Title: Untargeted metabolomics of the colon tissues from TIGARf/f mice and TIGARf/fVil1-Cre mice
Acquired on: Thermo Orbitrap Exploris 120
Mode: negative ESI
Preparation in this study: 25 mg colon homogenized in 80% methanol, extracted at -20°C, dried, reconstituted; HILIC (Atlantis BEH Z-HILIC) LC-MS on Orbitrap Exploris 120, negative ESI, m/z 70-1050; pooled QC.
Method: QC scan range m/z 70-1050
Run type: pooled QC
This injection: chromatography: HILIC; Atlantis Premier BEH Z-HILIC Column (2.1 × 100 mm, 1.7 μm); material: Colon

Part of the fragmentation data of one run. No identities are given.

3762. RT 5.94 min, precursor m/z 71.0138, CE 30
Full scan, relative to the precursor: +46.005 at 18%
[51.9484, 12]
[71.0139, 100]

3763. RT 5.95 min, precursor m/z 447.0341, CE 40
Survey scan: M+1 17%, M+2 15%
[59.0138, 34]
[78.9592, 11]
[91.8588, 3]
[200.9553, 16]
[201.0261, 31]
[201.0712, 55]
[202.0788, 100]
[203.0871, 99]
[282.9576, 13]
[283.0290, 5]

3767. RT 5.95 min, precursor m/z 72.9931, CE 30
[67.3413, 16]
[72.9932, 100]

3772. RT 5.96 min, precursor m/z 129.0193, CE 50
[79.8218, 37]
[85.0298, 100]

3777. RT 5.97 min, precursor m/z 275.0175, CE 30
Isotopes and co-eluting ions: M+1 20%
[59.0141, 4]
[78.9594, 4]
[96.9700, 13]
[116.9282, 3]
[201.0712, 52]
[202.0788, 90]
[203.0517, 3]
[203.0871, 100]
[275.0161, 4]

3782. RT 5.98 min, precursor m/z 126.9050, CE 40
[54.6076, 2]
[59.0138, 3]
[69.6137, 2]
[73.2310, 3]
[116.3538, 2]
[126.9052, 100]

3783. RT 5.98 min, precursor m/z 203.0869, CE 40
[59.0139, 60]
[66.0505, 3]
[76.0913, 3]
[201.0713, 64]
[203.0873, 100]

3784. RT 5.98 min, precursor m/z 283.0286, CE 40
[59.0140, 29]
[78.9592, 24]
[144.8341, 3]
[148.0640, 3]
[200.9541, 11]
[201.0258, 15]
[201.0715, 61]
[202.0788, 100]
[202.9772, 4]
[203.0873, 90]

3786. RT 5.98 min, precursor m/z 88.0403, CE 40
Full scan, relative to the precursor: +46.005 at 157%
[85.6187, 3]
[88.0405, 100]

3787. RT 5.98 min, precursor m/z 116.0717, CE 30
[99.9260, 37]
[116.0718, 100]

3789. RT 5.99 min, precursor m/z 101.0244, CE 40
[54.9273, 99]
[66.9115, 100]

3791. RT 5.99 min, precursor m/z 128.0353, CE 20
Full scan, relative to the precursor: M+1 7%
[54.8746, 3]
[69.3096, 2]
[126.4583, 2]
[128.0355, 100]

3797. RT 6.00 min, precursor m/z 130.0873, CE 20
[61.9884, 11]
[130.0874, 100]

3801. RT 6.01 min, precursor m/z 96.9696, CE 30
[78.9077, 6]
[78.9592, 100]
[96.9698, 57]

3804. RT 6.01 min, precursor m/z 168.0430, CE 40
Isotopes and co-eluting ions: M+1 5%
[64.5579, 2]
[78.9591, 100]
[90.7964, 1]
[159.1603, 2]
[168.0439, 5]

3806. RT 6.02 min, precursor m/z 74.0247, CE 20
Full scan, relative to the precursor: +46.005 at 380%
[57.9936, 4]
[74.0248, 100]

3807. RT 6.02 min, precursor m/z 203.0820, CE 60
[59.0140, 100]
[60.0480, 6]
[84.8694, 6]
[201.0716, 69]

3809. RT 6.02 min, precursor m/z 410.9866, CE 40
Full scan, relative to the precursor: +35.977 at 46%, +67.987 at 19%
[59.0139, 21]
[136.9572, 4]
[141.0173, 21]
[165.8528, 5]
[201.0719, 60]
[202.0788, 100]
[203.0876, 99]
[212.9398, 5]
[246.9819, 26]
[328.9861, 5]

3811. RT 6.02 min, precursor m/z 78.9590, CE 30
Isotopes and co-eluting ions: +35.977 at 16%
[61.4839, 4]
[78.9592, 100]

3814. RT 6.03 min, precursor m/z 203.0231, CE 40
[59.0139, 100]
[114.0791, 4]
[175.0926, 5]
[201.0711, 62]
[203.0239, 7]

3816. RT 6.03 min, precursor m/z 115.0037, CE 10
[71.0140, 100]
[115.0042, 44]

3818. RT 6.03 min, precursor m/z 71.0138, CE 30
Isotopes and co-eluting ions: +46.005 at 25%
[60.5958, 16]
[71.0139, 100]

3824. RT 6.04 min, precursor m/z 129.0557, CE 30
[60.5483, 70]
[85.0298, 100]
[100.9765, 67]

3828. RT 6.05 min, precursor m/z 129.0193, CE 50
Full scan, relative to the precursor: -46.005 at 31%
[73.1776, 100]

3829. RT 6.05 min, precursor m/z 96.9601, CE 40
[78.9591, 46]
[96.9603, 100]

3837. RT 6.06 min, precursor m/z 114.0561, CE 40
[56.7877, 9]
[60.8948, 9]
[70.5659, 9]
[83.7008, 8]
[90.6781, 9]
[114.0562, 100]

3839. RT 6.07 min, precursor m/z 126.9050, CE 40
[59.0138, 3]
[73.4549, 3]
[126.9052, 100]

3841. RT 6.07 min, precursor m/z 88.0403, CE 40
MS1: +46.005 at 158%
[62.8830, 3]
[64.8314, 3]
[88.0405, 100]

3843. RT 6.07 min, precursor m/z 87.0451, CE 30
[51.3383, 57]
[54.1028, 50]
[54.4594, 57]
[80.4468, 56]
[82.3519, 57]
[87.0455, 100]

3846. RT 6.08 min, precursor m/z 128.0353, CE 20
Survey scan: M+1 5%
[62.7141, 3]
[128.0355, 100]
